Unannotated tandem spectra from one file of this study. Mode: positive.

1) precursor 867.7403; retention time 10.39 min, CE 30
mz,intensity
69.9061,845
150.8909,859
259.8470,737
361.3489,999

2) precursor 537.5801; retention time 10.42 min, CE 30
mz,intensity
57.0705,32
59.0611,27
281.2949,279
282.2790,999
299.3056,157
537.5792,501

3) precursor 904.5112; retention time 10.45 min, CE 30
mz,intensity
64.0528,94
69.0704,156
130.9024,110
210.2094,94
246.9642,95
262.0003,97
418.9577,173
479.5269,112
567.7970,110
599.3799,128
789.1550,116
851.4656,999
853.4745,116
877.7098,109

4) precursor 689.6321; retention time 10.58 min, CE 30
mz,intensity
59.0611,999
65.0709,29
72.0815,38
218.2062,30
260.0745,33

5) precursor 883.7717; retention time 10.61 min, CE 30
mz,intensity
122.9954,908
319.0969,836
327.7826,999
384.2451,795
581.9683,955
628.3232,877

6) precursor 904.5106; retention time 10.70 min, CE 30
mz,intensity
68.9739,71
69.0705,164
88.9455,84
139.0208,75
181.1827,74
545.7001,91
603.5001,82
851.4639,999
853.4782,173
886.4124,287

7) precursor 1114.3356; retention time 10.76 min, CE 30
mz,intensity
129.1461,768
208.9286,933
249.2565,930
305.3316,962
329.2958,999
354.4018,858
379.7960,890

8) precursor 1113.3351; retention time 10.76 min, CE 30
mz,intensity
100.9144,768
156.1576,798
184.7845,773
194.0490,819
388.0572,826
809.3043,901
1080.9271,999

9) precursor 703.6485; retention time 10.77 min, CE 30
mz,intensity
59.0611,999
668.3363,37

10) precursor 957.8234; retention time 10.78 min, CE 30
mz,intensity
71.0799,765
76.9468,749
132.8452,769
136.9805,650
163.1890,675
167.0266,746
293.2649,788
545.6661,807
820.7290,999
823.8228,760
928.7847,759

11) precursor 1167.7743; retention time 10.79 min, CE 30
mz,intensity
119.0858,157
223.0780,60
223.9489,47
224.2569,51
253.9172,51
864.9537,59
1072.4398,61
1102.8000,57
1114.5372,60
1167.7733,999

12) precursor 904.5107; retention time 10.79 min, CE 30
mz,intensity
69.0706,82
156.9897,59
227.9343,59
418.9594,69
442.9965,61
457.0115,79
468.1288,64
492.2722,54
779.4587,110
851.4654,999
853.4764,89
868.4127,75
869.4724,56
886.4208,235

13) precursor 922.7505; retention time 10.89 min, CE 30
mz,intensity
68.9613,648
124.0759,534
197.0807,999
309.1719,494
329.1736,580
443.3388,589
451.8094,509
489.9291,649
551.5667,678
614.5264,523
697.6443,551
864.6953,659
887.4146,889

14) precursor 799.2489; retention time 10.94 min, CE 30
mz,intensity
59.0611,999

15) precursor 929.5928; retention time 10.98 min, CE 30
mz,intensity
119.0857,999
155.9630,450
209.1987,832
209.2089,924
275.2875,432
308.7849,455
388.6769,542
394.0826,492
408.4674,556
487.4738,507
857.3781,529
929.5921,697

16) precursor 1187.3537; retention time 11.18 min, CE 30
mz,intensity
93.0852,750
234.1755,819
329.9075,799
419.2316,999
483.2961,869
862.5509,879
1011.3922,974
1137.1854,879

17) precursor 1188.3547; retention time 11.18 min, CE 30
mz,intensity
120.9519,839
130.9532,986
202.7911,860
320.8816,934
427.7753,999
699.0965,969
800.7356,997

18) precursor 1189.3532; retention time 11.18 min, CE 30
mz,intensity
101.9106,263
105.0390,238
147.0833,236
240.9411,259
250.9912,267
464.2009,301
582.2024,275
673.7510,311
1153.6359,999

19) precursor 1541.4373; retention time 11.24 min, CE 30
mz,intensity
126.6279,117
138.5750,127
173.9565,122
183.6338,137
213.6095,117
272.3115,109
303.4980,999
427.8263,149
432.4474,128
543.2062,144
732.6822,114
945.4447,109
993.0449,118
1230.8995,141

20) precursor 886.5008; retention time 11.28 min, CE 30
mz,intensity
111.0178,71
346.9026,60
373.7385,60
468.7251,65
471.0241,81
482.3581,62
652.7293,64
851.4659,999
853.4818,120
861.6054,64
869.4771,75

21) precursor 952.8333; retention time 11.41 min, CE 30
mz,intensity
67.0549,656
69.0705,473
81.0705,999
91.0548,740
95.0860,688
109.1016,568
121.1012,638
237.0792,524
323.7274,482
537.8386,501
605.5499,763
653.5468,699
935.7930,641
952.8300,623

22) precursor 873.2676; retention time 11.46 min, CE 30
mz,intensity
114.0700,591
182.9085,420
204.2545,418
412.1303,456
535.3142,479
654.1192,427
665.5582,443
837.5238,999

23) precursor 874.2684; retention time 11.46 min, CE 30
mz,intensity
110.0649,778
112.1258,931
177.8481,778
180.1763,736
247.2246,813
544.2509,999
643.2232,809
674.3802,805
789.6182,896

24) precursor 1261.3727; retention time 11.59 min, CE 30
mz,intensity
132.1060,709
574.5815,999
630.6748,873
953.3797,866
1188.6324,930
1225.6396,924

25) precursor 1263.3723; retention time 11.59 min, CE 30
mz,intensity
114.1404,299
268.2023,296
274.0251,290
367.8266,331
574.2200,322
697.6423,307
1122.5640,327
1226.6447,999

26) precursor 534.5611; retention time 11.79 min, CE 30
mz,intensity
59.0611,999
59.9863,48
60.0644,75
69.0704,77
83.0859,42
121.9105,40
268.3005,82
296.3302,135
340.7782,49
427.4757,48
438.1859,45
534.5614,505
